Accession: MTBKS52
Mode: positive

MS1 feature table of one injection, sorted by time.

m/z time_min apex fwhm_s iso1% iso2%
156.965 18.43 1.2e1 8 - -
163.938 18.43 1.2e1 6 - -
244.868 18.43 1.2e1 5 - -
100.928 18.44 1.1e1 5 - -
530.675 18.44 3.0e0 3 - -
453.781 18.45 1.7e1 3 - -
276.895 18.45 1.5e1 4 - -
108.958 18.45 4.2e0 4 - -
111.971 18.47 2.3e1 12 - -
184.986 18.47 1.0e1 5 - -
299.910 18.48 3.0e0 6 - -
513.821 18.49 7.1e0 4 - -
138.968 18.49 5.1e0 4 - -
361.798 18.49 3.0e0 5 - -
244.870 18.50 7.8e0 5 - -
154.958 18.51 1.8e1 3 - -
116.950 18.52 5.1e0 4 - -
158.001 18.53 1.0e1 5 - -
111.024 18.53 9.1e0 5 - -
287.887 18.54 1.3e1 4 - -
146.938 18.56 1.8e1 4 - -
124.957 18.56 4.1e0 5 - -
241.883 18.59 2.1e1 5 - -
154.992 18.59 9.1e0 7 - -
139.021 18.59 5.1e0 6 - -
363.793 18.60 1.0e1 6 - -
470.806 18.60 7.1e0 5 - -
276.903 18.60 1.1e1 3 - -
140.992 18.62 7.7e0 6 - -
110.015 18.62 4.1e0 3 - -
217.864 18.63 4.1e0 5 - -
118.944 18.64 3.7e1 14 - -
159.970 18.64 2.8e1 3 - -
115.972 18.64 1.5e1 2 - -
145.961 18.65 1.9e1 6 - -
275.904 18.65 1.1e1 6 - -
105.962 18.65 5.1e0 2 - -
138.978 18.67 5.1e0 6 - -
453.782 18.68 1.3e1 5 - -
125.967 18.68 8.1e0 6 - -
163.111 18.68 5.1e0 5 - -
262.856 18.69 1.3e1 4 - -
103.963 18.69 4.4e0 4 - -
182.982 18.70 3.3e1 5 - -
408.790 18.70 1.9e1 5 - -
512.823 18.70 9.7e0 5 - -
100.930 18.70 9.1e0 6 - -
414.742 18.71 8.1e0 4 - -
108.959 18.71 4.1e0 5 - -
159.969 18.72 3.3e1 11 - -
153.958 18.73 5.1e0 5 - -
149.050 18.73 3.0e0 3 - -
414.752 18.75 4.7e0 6 - -
102.009 18.75 4.1e0 5 - -
141.859 18.75 3.0e0 4 - -
258.890 18.76 3.8e1 9 - -
107.954 18.76 2.0e1 5 - -
107.950 18.77 1.5e1 8 - -
140.964 18.77 7.5e0 3 - -
137.965 18.77 6.1e0 3 - -
146.938 18.78 2.8e1 18 - -
160.961 18.78 4.1e0 4 - -
142.966 18.79 3.2e1 7 - -
241.882 18.81 1.7e1 7 - -
135.946 18.82 3.8e1 20 - -
100.932 18.82 1.1e1 11 - -
138.975 18.83 6.1e0 4 - -
125.967 18.83 5.1e0 4 - -
149.961 18.85 8.1e0 8 - -
139.964 18.86 2.8e1 6 - -
142.961 18.86 2.8e1 10 - -
117.937 18.87 3.6e1 22 - -
143.958 18.87 4.1e1 4 - -
258.881 18.87 2.6e1 4 - -
246.860 18.87 1.6e1 4 - -
158.006 18.87 9.5e0 3 - -
105.939 18.87 8.1e0 3 - -
111.969 18.88 6.7e0 4 - -
107.954 18.89 1.7e1 8 - -
303.885 18.89 1.4e1 6 - -
114.972 18.91 1.4e1 5 - -
187.964 18.91 8.1e0 7 - -
363.789 18.92 6.1e0 6 - -
338.845 18.92 5.1e0 5 - -
197.912 18.92 3.0e0 3 - -
126.964 18.93 1.0e1 2 - -
137.966 18.94 5.1e0 5 - -
140.961 18.96 1.0e1 7 - -
157.995 18.97 1.0e1 3 - -
107.953 18.98 2.0e1 8 - -
117.936 18.99 3.6e1 14 - -
159.966 18.99 2.1e1 4 - -
234.956 18.99 3.0e0 5 - -
363.786 19.00 7.1e0 6 - -
156.968 19.00 7.1e0 9 - -
146.941 19.01 2.1e1 9 - -
139.961 19.02 1.9e1 5 - -
140.991 19.02 1.2e1 3 - -
139.023 19.02 5.1e0 4 - -
106.994 19.02 5.1e0 4 - -
246.875 19.03 1.0e1 3 - -
258.885 19.03 2.9e1 6 - -
159.972 19.03 1.4e1 5 - -
143.960 19.06 3.8e1 12 - -
246.863 19.06 1.3e1 8 - -
149.063 19.07 3.0e0 3 - -
142.961 19.11 1.8e1 5 - -
145.935 19.12 4.2e1 6 - -
156.963 19.12 4.1e0 4 - -
107.950 19.13 2.0e1 11 - -
258.885 19.14 1.6e1 5 - -
287.885 19.14 5.1e0 8 - -
111.031 19.14 4.1e0 2 - -
303.878 19.16 1.2e1 5 - -
105.952 19.16 5.1e0 13 - -
179.068 19.16 4.1e0 5 - -
163.938 19.17 2.2e1 5 - -
154.965 19.17 8.1e0 2 - -
159.970 19.18 1.6e1 5 - -
105.932 19.19 3.0e0 4 - -
510.820 19.20 3.0e0 4 - -
146.943 19.22 2.0e1 3 - -
100.937 19.22 1.0e1 3 - -
139.965 19.23 2.8e1 6 - -
131.934 19.23 4.1e0 5 - -
195.915 19.24 9.1e0 4 - -
149.958 19.24 5.1e0 3 - -
114.969 19.25 1.3e1 4 - -
185.934 19.25 3.0e0 6 - -
149.051 19.25 6.8e0 3 - -
163.091 19.27 3.0e0 4 - -
128.950 19.28 3.8e1 6 - -
138.975 19.28 5.1e0 4 - -
184.982 19.29 7.3e0 3 - -
102.007 19.30 3.0e0 3 - -
139.014 19.30 3.0e0 5 - -
142.963 19.31 1.9e1 9 - -
146.941 19.31 1.9e1 4 - -
281.051 19.31 5.1e0 4 - -
140.995 19.32 7.1e0 4 - -
186.957 19.33 3.5e1 6 - -
115.944 19.33 5.1e0 3 - -
186.961 19.34 3.2e1 6 - -
163.938 19.34 2.2e1 5 - -
263.868 19.34 1.3e1 6 - -
195.919 19.34 9.1e0 4 - -
115.971 19.34 6.0e0 7 - -
141.009 19.34 5.1e0 5 - -
136.957 19.35 3.0e0 4 - -
241.884 19.36 1.4e1 5 - -
303.888 19.36 1.0e1 5 - -
130.007 19.36 4.1e0 7 - -
143.962 19.38 3.8e1 5 - -
116.951 19.38 7.1e0 6 - -
146.938 19.39 1.9e1 3 - -
142.960 19.39 1.7e1 5 - -
100.940 19.39 8.1e0 4 - -
115.960 19.41 3.0e0 3 - -
100.932 19.42 8.6e0 9 - -
304.891 19.42 6.1e0 3 - -
115.981 19.42 4.1e0 2 - -
163.097 19.42 4.1e0 7 - -
140.992 19.42 8.1e0 6 - -
480.724 19.43 3.0e0 3 - -
142.964 19.44 2.1e1 5 - -
124.961 19.46 4.1e0 5 - -
138.969 19.46 3.0e0 4 - -
145.930 19.47 3.4e1 3 - -
